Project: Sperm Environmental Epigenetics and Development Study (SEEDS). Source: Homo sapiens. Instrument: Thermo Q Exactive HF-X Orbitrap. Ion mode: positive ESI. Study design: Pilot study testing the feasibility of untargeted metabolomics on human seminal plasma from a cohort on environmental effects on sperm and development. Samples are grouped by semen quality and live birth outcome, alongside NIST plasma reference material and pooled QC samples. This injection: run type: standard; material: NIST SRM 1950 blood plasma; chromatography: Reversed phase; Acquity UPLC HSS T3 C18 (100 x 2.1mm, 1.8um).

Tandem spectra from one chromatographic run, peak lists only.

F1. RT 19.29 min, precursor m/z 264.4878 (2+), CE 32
<peaks>
227.4513; 100
234.4594; 46
236.4567; 41
227.9518; 32
220.4435; 22
146.9742; 17
234.9597; 17
243.4642; 16
289.9180; 16
229.4491; 14
236.9554; 12
96.9376; 9
218.4444; 8
128.9638; 8
220.9447; 7
241.8592; 7
203.8813; 6
210.8826; 6
271.9088; 5
114.9484; 5
243.9659; 5
74.9378; 5
229.9512; 4
209.8806; 4
226.9585; 4
201.8677; 4
218.9511; 4
208.8844; 4
106.9600; 4
206.8687; 3
57.9355; 3
211.4396; 3
135.9708; 3
233.9629; 3
224.8809; 3
218.8695; 3
</peaks>

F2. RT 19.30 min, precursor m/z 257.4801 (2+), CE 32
<peaks>
210.9727; 100
196.9556; 75
180.9616; 71
194.9769; 39
218.8799; 32
202.8858; 31
224.9856; 29
125.0261; 29
140.0679; 20
217.8823; 19
242.9992; 16
219.8800; 12
67.9352; 12
203.8837; 12
166.9462; 12
228.9818; 12
227.4514; 11
182.9407; 10
216.8781; 10
220.8896; 10
87.0801; 10
197.9598; 9
199.8749; 8
211.9742; 8
225.0702; 8
184.9595; 8
181.9612; 8
200.8980; 7
214.9673; 7
146.9738; 7
198.9662; 7
128.9651; 7
96.9367; 7
225.9987; 7
236.4600; 6
144.9584; 6
</peaks>

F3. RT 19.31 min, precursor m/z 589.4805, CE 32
<peaks>
589.4824; 100
82.4925; 3
</peaks>

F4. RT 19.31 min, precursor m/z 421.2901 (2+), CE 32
<peaks>
184.0735; 100
412.7850; 32
411.7858; 23
506.3602; 20
86.0965; 17
337.1844; 12
412.2891; 12
336.1841; 8
251.1220; 7
125.0003; 7
318.1730; 7
259.0017; 5
256.0002; 5
335.1749; 5
262.2539; 5
355.1927; 3
273.9980; 3
104.1067; 3
640.4896; 3
163.0155; 3
185.0765; 3
264.2669; 3
504.3376; 2
95.0851; 2
60.0810; 2
507.3646; 2
251.6240; 2
184.1023; 2
71.0857; 2
</peaks>

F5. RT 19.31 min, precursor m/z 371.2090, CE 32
<peaks>
322.9519; 100
304.9416; 99
189.0058; 76
202.8737; 73
339.1837; 70
310.9329; 62
311.2945; 55
185.0118; 54
220.8843; 46
174.9900; 41
203.0205; 39
199.0273; 38
218.8681; 35
170.9953; 32
312.2983; 27
337.1657; 25
131.0004; 20
292.9220; 20
328.9464; 19
213.0446; 18
181.0529; 18
324.9496; 17
217.0375; 14
241.0724; 13
323.9530; 13
286.9343; 13
203.8772; 13
167.0371; 13
335.3959; 12
153.0215; 12
342.8907; 12
336.9669; 12
142.9998; 12
195.0680; 11
335.1524; 11
305.9449; 10
</peaks>

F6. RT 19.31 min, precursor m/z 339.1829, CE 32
<peaks>
202.8735; 100
310.9308; 100
220.8847; 96
322.9521; 84
189.0059; 76
218.8679; 66
304.9418; 65
185.0120; 46
174.9900; 43
328.9423; 42
203.0208; 41
199.0274; 35
339.1784; 28
170.9953; 27
131.0005; 26
203.8784; 21
292.9143; 20
143.0013; 19
337.1669; 17
181.0524; 16
67.9350; 13
230.8669; 13
167.0379; 13
213.0440; 12
234.8981; 12
219.8716; 12
153.0216; 12
157.0163; 11
201.8642; 11
323.9570; 11
216.8937; 11
217.0369; 10
184.8630; 10
311.9315; 10
195.0683; 9
84.9374; 9
</peaks>

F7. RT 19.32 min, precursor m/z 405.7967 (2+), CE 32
<peaks>
506.3579; 100
323.2448; 79
341.2543; 53
507.3655; 36
396.3094; 33
86.0966; 31
302.7936; 28
305.2361; 27
324.2465; 22
57.0702; 20
240.0982; 18
71.0860; 18
488.3069; 18
95.0855; 16
361.2840; 16
359.1800; 15
300.9102; 15
184.0739; 14
127.0681; 14
109.1009; 12
67.2038; 12
</peaks>

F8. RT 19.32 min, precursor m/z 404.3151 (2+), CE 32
<peaks>
404.3208; 100
395.3070; 60
395.8084; 30
242.0675; 18
104.1072; 17
545.3947; 14
282.2067; 14
234.6394; 13
95.0855; 11
504.3328; 10
324.9306; 10
86.0970; 10
87.1106; 10
199.8655; 10
224.0514; 9
184.0724; 9
</peaks>

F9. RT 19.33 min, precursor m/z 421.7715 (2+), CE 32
<peaks>
184.0735; 100
412.7833; 33
506.3591; 19
86.0965; 17
337.1816; 15
412.2850; 10
413.2847; 10
336.1864; 8
125.0000; 7
318.1749; 6
262.2506; 5
259.0032; 5
335.1682; 5
251.1227; 4
185.0770; 4
507.3635; 4
355.1950; 3
104.1067; 3
640.4909; 3
102.0919; 3
163.0159; 3
60.0810; 3
260.2396; 2
95.0854; 2
323.2459; 2
</peaks>

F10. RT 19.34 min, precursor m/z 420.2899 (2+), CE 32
<peaks>
411.2850; 100
411.7857; 34
184.0734; 30
410.7874; 27
256.0033; 25
262.2526; 17
86.0963; 10
420.2908; 10
255.0061; 9
250.1189; 6
404.3122; 6
250.6154; 5
104.1067; 4
506.3595; 4
196.9296; 3
237.9935; 3
81.0701; 3
95.0854; 3
124.9996; 3
93.0697; 2
69.0698; 2
335.1804; 2
263.2563; 2
518.2644; 2
302.7850; 2
79.0541; 2
67.0544; 2
</peaks>

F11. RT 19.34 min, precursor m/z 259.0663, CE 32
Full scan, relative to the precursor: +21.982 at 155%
<peaks>
215.0402; 100
245.0509; 96
185.0300; 32
218.8670; 20
219.8758; 18
197.0302; 13
167.0178; 10
201.8646; 9
201.0261; 8
227.0461; 6
220.8826; 5
67.9351; 5
183.0140; 5
170.1191; 5
213.0288; 4
231.0368; 4
102.9483; 3
83.9307; 3
202.8746; 3
212.9741; 3
51.9404; 3
203.8823; 3
232.8870; 3
144.9584; 2
58.0654; 2
</peaks>

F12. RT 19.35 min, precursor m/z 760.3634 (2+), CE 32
<peaks>
184.0735; 100
598.8903; 15
599.8893; 6
439.9132; 6
185.0771; 5
125.0000; 5
757.8704; 4
</peaks>

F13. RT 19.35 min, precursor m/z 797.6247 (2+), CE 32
<peaks>
184.0735; 100
797.6232; 14
185.0767; 14
125.0000; 6
656.5718; 3
</peaks>

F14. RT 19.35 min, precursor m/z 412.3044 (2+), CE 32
<peaks>
412.3002; 100
184.0732; 97
403.3016; 36
86.0965; 24
262.2533; 20
403.7957; 16
256.0051; 13
180.9576; 13
242.6296; 9
100.1114; 9
327.2049; 9
162.9472; 8
240.0320; 8
104.1055; 8
198.9678; 7
129.5246; 7
318.1726; 7
91.0536; 7
237.1178; 6
259.0010; 5
69.0701; 5
243.1195; 5
640.4991; 5
358.9677; 5
125.0009; 5
764.8199; 5
178.6799; 4
</peaks>

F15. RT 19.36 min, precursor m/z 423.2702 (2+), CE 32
<peaks>
506.3609; 100
184.0734; 62
340.1810; 51
86.0964; 42
507.3652; 25
413.7863; 18
163.0158; 16
125.0001; 16
189.0067; 9
447.2897; 9
190.0041; 8
185.0769; 8
338.1734; 7
341.1828; 7
339.1832; 7
185.0114; 6
358.1910; 5
337.1743; 5
171.9935; 5
504.3435; 5
508.3637; 5
336.1550; 5
174.9910; 5
506.1905; 4
170.9960; 4
71.0731; 4
203.0208; 4
240.0541; 4
181.0247; 4
186.0092; 4
240.1035; 4
260.0814; 4
259.0022; 3
372.2084; 3
71.0857; 3
155.9631; 3
</peaks>

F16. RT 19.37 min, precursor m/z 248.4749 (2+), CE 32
<peaks>
227.4511; 100
236.4560; 57
159.0650; 54
188.0227; 50
220.4408; 47
227.9520; 44
146.9741; 40
229.4499; 34
234.0288; 27
289.9181; 25
147.9902; 24
96.9386; 20
236.9580; 20
186.0074; 20
189.0077; 19
233.1543; 17
193.9967; 17
216.0192; 16
72.9372; 16
234.4606; 15
220.9434; 14
115.0759; 14
215.6532; 12
174.9942; 12
186.9949; 11
203.0239; 11
175.9872; 10
302.8021; 10
271.9102; 10
206.0297; 10
99.0442; 9
208.8815; 9
220.4019; 9
217.0117; 9
183.8521; 9
60.9492; 9
</peaks>

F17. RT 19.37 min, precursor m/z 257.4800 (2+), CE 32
<peaks>
210.9717; 100
180.9614; 70
196.9557; 64
194.9762; 43
202.8858; 39
125.0267; 35
218.8799; 30
224.9869; 30
217.8817; 27
227.4527; 23
140.0683; 19
242.9960; 17
203.8822; 13
219.8759; 13
197.9565; 13
166.9461; 12
214.9648; 12
199.8739; 11
182.9409; 11
51.9401; 10
220.4457; 9
220.8883; 9
243.9352; 9
211.0132; 9
146.9744; 8
289.9141; 8
236.4532; 8
144.9584; 8
148.8517; 8
114.9480; 8
211.9795; 7
201.8662; 7
67.9348; 6
87.0804; 6
115.5260; 6
86.4430; 5
</peaks>

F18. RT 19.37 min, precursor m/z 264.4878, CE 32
<peaks>
227.9515; 100
146.9742; 77
236.9560; 47
96.9379; 46
234.9606; 42
220.9440; 30
128.9645; 28
203.8817; 24
114.9480; 23
241.8600; 21
201.8661; 21
74.9379; 19
57.9349; 17
208.8837; 16
229.9489; 16
226.9556; 14
209.8768; 14
136.9539; 14
243.9656; 13
219.8734; 13
135.9696; 12
217.8617; 12
210.8815; 11
67.9348; 11
218.8688; 11
106.9593; 11
144.9583; 11
72.9374; 10
218.9529; 10
202.8698; 10
105.9621; 9
206.8659; 9
132.9587; 9
249.8709; 9
224.8801; 8
102.9476; 8
</peaks>

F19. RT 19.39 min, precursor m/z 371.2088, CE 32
<peaks>
322.9520; 100
304.9413; 74
202.8735; 61
310.9324; 51
311.2933; 45
220.8839; 37
218.8685; 36
312.2967; 26
339.1823; 23
189.0051; 21
185.0121; 19
292.9216; 18
328.9469; 17
324.9498; 16
342.8834; 16
335.3939; 12
174.9911; 12
336.9676; 12
203.0223; 11
199.0261; 11
286.9315; 10
203.8777; 10
337.1701; 10
323.9557; 10
340.9639; 9
170.9951; 9
305.9429; 9
342.4074; 8
184.8649; 8
335.8934; 8
67.9353; 8
201.8658; 7
311.9339; 7
219.8724; 7
84.9376; 7
131.0004; 6
</peaks>

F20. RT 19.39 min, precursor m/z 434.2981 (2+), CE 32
<peaks>
184.0736; 100
425.7924; 24
424.7946; 21
86.0966; 12
264.2685; 11
425.2943; 9
262.2531; 9
434.3021; 7
256.0034; 6
125.0007; 5
259.0016; 5
185.0770; 4
104.1070; 3
666.5063; 3
167.0367; 2
69.0699; 2
684.5213; 2
181.0523; 2
</peaks>

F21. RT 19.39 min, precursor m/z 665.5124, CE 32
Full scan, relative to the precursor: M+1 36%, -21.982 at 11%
<peaks>
665.5125; 100
73.9406; 3
497.2727; 2
302.7734; 2
385.2691; 2
194.8609; 1
74.8740; 1
70.0920; 1
</peaks>

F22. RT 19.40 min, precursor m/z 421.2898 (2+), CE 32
<peaks>
184.0737; 100
506.3631; 41
412.7848; 31
411.7837; 28
86.0969; 24
337.1822; 19
336.1846; 17
251.1219; 12
412.2854; 12
335.1732; 9
125.0011; 8
341.2633; 7
355.1956; 6
318.1714; 6
262.2543; 6
163.0153; 5
256.0019; 5
185.0783; 5
504.3448; 4
143.9734; 4
259.0050; 4
323.2452; 4
104.1072; 3
95.0854; 3
60.0813; 3
71.0730; 3
71.0850; 3
69.0704; 3
181.0538; 3
98.9478; 3
178.0110; 3
81.0707; 2
83.0854; 2
</peaks>

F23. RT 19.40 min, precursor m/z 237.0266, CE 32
<peaks>
108.9594; 100
106.9437; 49
223.0639; 38
71.0494; 20
222.9522; 17
191.0195; 15
209.0295; 15
150.9892; 14
122.9754; 12
148.9730; 12
126.9695; 12
120.9596; 11
94.9437; 10
76.9329; 10
207.0666; 9
205.0010; 9
93.9357; 8
177.0034; 8
189.0046; 7
73.0463; 7
85.0639; 6
161.0097; 6
116.9828; 6
132.9775; 6
60.9378; 6
190.9853; 6
207.0201; 6
160.9753; 6
158.9942; 5
146.9934; 4
77.9404; 4
103.0749; 4
144.9788; 4
130.9983; 3
162.9889; 3
104.9472; 3
</peaks>

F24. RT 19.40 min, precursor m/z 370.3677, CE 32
<peaks>
311.2944; 100
370.3640; 53
322.9520; 48
304.9414; 35
202.8737; 29
310.9314; 23
220.8841; 17
218.8677; 17
292.9221; 9
328.9430; 8
335.3940; 8
342.4049; 7
342.8917; 7
324.9492; 6
286.9360; 5
340.9669; 5
336.9670; 5
189.0075; 5
203.8804; 4
349.4094; 4
349.9108; 4
333.3911; 4
67.9354; 4
335.8920; 4
338.1865; 4
216.8924; 3
341.8938; 3
81.0702; 3
147.1170; 3
305.0172; 3
340.4025; 3
234.8982; 3
95.0858; 3
84.9382; 3
202.9142; 3
109.1015; 3
</peaks>

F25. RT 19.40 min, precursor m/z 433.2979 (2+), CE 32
<peaks>
424.2924; 100
184.0733; 46
424.7937; 39
256.0033; 37
423.7933; 27
433.3006; 22
262.2524; 20
264.2689; 15
255.0065; 12
86.0964; 11
104.1070; 5
237.9934; 4
81.0700; 4
93.0704; 3
196.9295; 3
250.6142; 3
95.0853; 3
250.1186; 3
124.9996; 3
69.0695; 3
263.2534; 3
417.3181; 3
265.2702; 3
664.5096; 3
663.5087; 2
257.0044; 2
83.0853; 2
79.0536; 2
67.0539; 2
</peaks>

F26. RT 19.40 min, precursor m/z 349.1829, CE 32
<peaks>
349.1830; 100
320.9594; 9
302.9455; 7
200.8786; 6
272.9823; 6
218.8898; 5
216.8703; 4
139.0150; 1
284.9365; 1
321.9593; 1
302.8184; 1
60.0280; 1
</peaks>

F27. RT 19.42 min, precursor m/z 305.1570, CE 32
<peaks>
305.1577; 100
220.8839; 76
218.8682; 67
202.8735; 65
290.9630; 27
201.8658; 25
219.8743; 22
67.9351; 21
203.8796; 16
242.9057; 12
51.9404; 12
234.8992; 11
216.8903; 9
221.8848; 8
230.8662; 7
84.9380; 6
272.9503; 5
217.8562; 5
184.8624; 5
200.8552; 5
102.9490; 5
232.8820; 4
276.8537; 4
291.9635; 3
183.8548; 3
236.8785; 3
68.9424; 3
277.8494; 3
185.8701; 3
144.9583; 2
276.9477; 2
83.9293; 2
215.8807; 2
259.1416; 2
248.8766; 2
302.8033; 2
</peaks>

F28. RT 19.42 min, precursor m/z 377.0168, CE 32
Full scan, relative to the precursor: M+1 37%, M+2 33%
<peaks>
349.4090; 100
340.4029; 34
296.9505; 29
348.4049; 27
348.9138; 23
349.9099; 20
278.9433; 20
328.4006; 20
358.4134; 19
316.9603; 18
321.3798; 17
337.4115; 16
218.8690; 15
302.8042; 14
314.9644; 12
339.4089; 11
202.8737; 10
356.4139; 10
312.3733; 10
346.9214; 10
184.0754; 9
220.8791; 8
328.9036; 8
308.9819; 8
260.9321; 7
119.9521; 7
102.9489; 7
89.9191; 6
144.9582; 6
</peaks>

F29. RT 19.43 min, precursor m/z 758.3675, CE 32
<peaks>
184.0735; 100
86.0964; 9
125.0007; 7
598.8879; 5
439.9184; 3
303.8022; 2
</peaks>

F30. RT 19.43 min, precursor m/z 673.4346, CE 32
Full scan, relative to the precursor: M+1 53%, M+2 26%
<peaks>
305.2455; 100
361.1635; 81
363.1814; 57
189.0058; 36
360.1700; 34
80.9479; 30
313.2732; 30
211.0275; 29
185.0105; 29
140.9836; 27
170.9960; 25
165.0227; 24
157.0160; 24
95.0850; 20
251.0578; 20
131.0002; 20
177.0220; 20
535.2881; 19
303.2313; 18
155.0004; 17
147.1152; 17
523.2906; 17
183.0290; 17
223.0251; 16
217.0493; 16
189.8230; 16
174.9908; 16
359.1653; 15
153.0217; 15
169.0145; 15
213.0437; 15
205.0545; 15
311.2542; 14
361.3558; 13
</peaks>

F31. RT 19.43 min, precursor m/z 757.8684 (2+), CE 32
<peaks>
184.0735; 100
598.8896; 34
757.8646; 23
916.8364; 13
439.9125; 13
612.8981; 12
596.9037; 11
599.8939; 9
594.8966; 7
405.8749; 7
124.9998; 5
303.8042; 5
771.8497; 5
453.9306; 5
584.8978; 5
291.8068; 5
435.9218; 4
597.8900; 4
917.8209; 4
743.8735; 4
437.9188; 4
755.8688; 3
374.7252; 3
582.8707; 3
372.7152; 3
307.8006; 3
915.8322; 3
538.8738; 3
556.8904; 3
423.8973; 3
397.9015; 3
772.8600; 3
613.8994; 3
552.8704; 3
626.8937; 3
759.8607; 3
</peaks>

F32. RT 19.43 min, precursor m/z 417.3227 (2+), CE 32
<peaks>
417.3286; 100
408.3183; 65
408.8193; 29
242.0645; 19
104.1071; 17
91.0542; 10
86.0964; 9
424.3337; 8
224.0530; 7
512.3347; 7
81.0699; 7
95.0860; 7
67.0545; 7
184.0751; 6
424.8353; 5
69.0703; 5
121.1011; 5
93.0698; 5
262.2543; 5
510.3220; 4
571.4200; 4
83.0857; 3
127.7533; 3
166.5609; 3
234.6412; 3
329.9178; 3
341.0282; 3
263.2585; 3
</peaks>

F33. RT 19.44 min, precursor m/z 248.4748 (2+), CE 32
<peaks>
227.4515; 100
188.0214; 54
236.4576; 41
159.0646; 38
146.9742; 37
220.4441; 36
227.9509; 30
234.0298; 28
289.9185; 24
189.0070; 21
147.9910; 21
186.0065; 18
229.4510; 17
236.9564; 17
115.0753; 15
216.0206; 14
96.9381; 14
220.9458; 12
99.0437; 11
217.0139; 11
187.9876; 11
152.9867; 11
234.4592; 10
99.0805; 10
114.9481; 10
241.8575; 9
235.0168; 9
203.8828; 8
233.1565; 8
193.9974; 8
211.4424; 8
120.9802; 8
124.9321; 8
160.9856; 8
290.9199; 8
218.8695; 7
</peaks>

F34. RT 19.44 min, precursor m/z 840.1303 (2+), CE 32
<peaks>
184.0735; 100
840.1262; 19
631.3737; 7
867.5904; 6
125.0000; 6
185.0768; 6
610.5921; 6
628.6031; 5
684.5228; 5
632.3732; 4
525.8296; 3
526.3327; 3
868.5852; 3
262.2525; 3
611.6005; 2
811.6552; 2
831.1249; 2
146.9816; 2
629.6059; 2
258.0037; 2
</peaks>

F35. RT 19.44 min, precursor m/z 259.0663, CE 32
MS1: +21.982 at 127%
<peaks>
245.0509; 100
215.0404; 90
185.0303; 28
218.8678; 23
219.8757; 18
197.0304; 13
201.8639; 10
167.0192; 8
227.0502; 7
183.0158; 7
67.9350; 7
201.0262; 6
203.8807; 5
51.9405; 5
220.8808; 4
213.0255; 4
202.8763; 4
102.9479; 4
212.9748; 4
231.0353; 3
182.9646; 3
144.9585; 3
131.0009; 3
170.1167; 3
134.8378; 2
58.0654; 2
84.9378; 2
55.0610; 2
232.8820; 2
</peaks>

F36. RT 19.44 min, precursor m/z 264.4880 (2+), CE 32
<peaks>
227.4518; 100
234.4596; 44
236.4569; 42
227.9521; 32
220.4443; 25
146.9748; 19
243.4654; 17
234.9608; 15
289.9191; 14
236.9554; 12
96.9376; 10
229.4501; 10
218.4453; 8
220.9461; 8
128.9638; 6
241.8606; 5
208.8834; 5
271.9077; 4
203.8816; 4
226.9548; 4
209.8777; 4
229.9515; 4
210.8803; 4
206.8694; 4
218.9524; 4
243.9670; 4
201.8680; 4
74.9378; 4
57.9350; 4
114.9482; 4
211.4407; 3
136.9541; 3
106.9604; 3
218.8687; 3
225.4559; 3
102.9485; 3
</peaks>

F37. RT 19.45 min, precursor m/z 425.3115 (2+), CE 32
<peaks>
425.3122; 100
184.0734; 79
416.3074; 28
86.0964; 23
262.2528; 23
180.9576; 13
365.1916; 13
416.8034; 13
162.9467; 11
256.0034; 10
264.2681; 10
259.0015; 9
198.9684; 8
409.7896; 8
409.2911; 8
240.0310; 7
242.6298; 7
104.1073; 6
129.5246; 5
124.9993; 5
81.0700; 4
263.2577; 4
185.0768; 4
408.8000; 4
307.2108; 3
281.1382; 3
93.0696; 2
395.7666; 2
109.1014; 2
95.0854; 2
410.3054; 2
60.0809; 2
258.0448; 2
87.1010; 2
313.2055; 2
77.6705; 2
</peaks>

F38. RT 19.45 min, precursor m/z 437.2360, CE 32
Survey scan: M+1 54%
<peaks>
437.2364; 100
184.0736; 43
86.0966; 11
185.0770; 6
428.2887; 5
203.8820; 4
262.2531; 3
264.2721; 3
125.0006; 3
427.7919; 3
277.9973; 2
184.0369; 2
227.0982; 2
60.0808; 2
67.9343; 2
201.8648; 2
</peaks>

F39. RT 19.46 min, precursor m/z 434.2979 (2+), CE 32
<peaks>
184.0735; 100
425.7923; 28
424.7942; 27
86.0964; 12
262.2515; 11
425.2945; 10
434.2970; 9
256.0025; 6
264.2688; 6
125.0002; 5
259.0028; 5
181.0531; 3
666.5107; 3
185.0777; 3
67.0546; 3
153.0214; 2
95.0859; 2
237.9907; 2
</peaks>

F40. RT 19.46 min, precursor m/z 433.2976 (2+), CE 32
<peaks>
424.2928; 100
424.7939; 40
184.0738; 38
256.0031; 34
423.7946; 28
262.2531; 19
433.3030; 19
264.2685; 12
86.0965; 11
255.0071; 10
104.1075; 5
237.9909; 4
69.0701; 4
81.0699; 3
263.2552; 3
83.0853; 3
79.0537; 3
93.0699; 3
664.5131; 3
250.6165; 3
196.9300; 2
67.0540; 2
95.0852; 2
273.0187; 2
250.1220; 2
</peaks>

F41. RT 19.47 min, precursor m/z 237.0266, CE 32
<peaks>
108.9592; 100
106.9435; 47
223.0635; 41
71.0493; 19
222.9530; 17
191.0192; 16
209.0333; 11
150.9904; 11
148.9722; 10
76.9331; 10
126.9701; 10
93.9361; 10
122.9747; 10
120.9600; 10
94.9435; 9
207.0671; 9
205.0037; 9
73.0469; 8
161.0095; 8
177.0078; 8
189.0048; 7
160.9736; 7
116.9829; 6
60.9378; 6
77.9402; 5
132.9780; 5
190.9859; 5
85.0639; 5
90.9761; 5
118.9426; 4
207.0260; 4
107.0512; 4
223.0120; 4
134.9573; 4
130.9996; 4
158.9944; 4
</peaks>
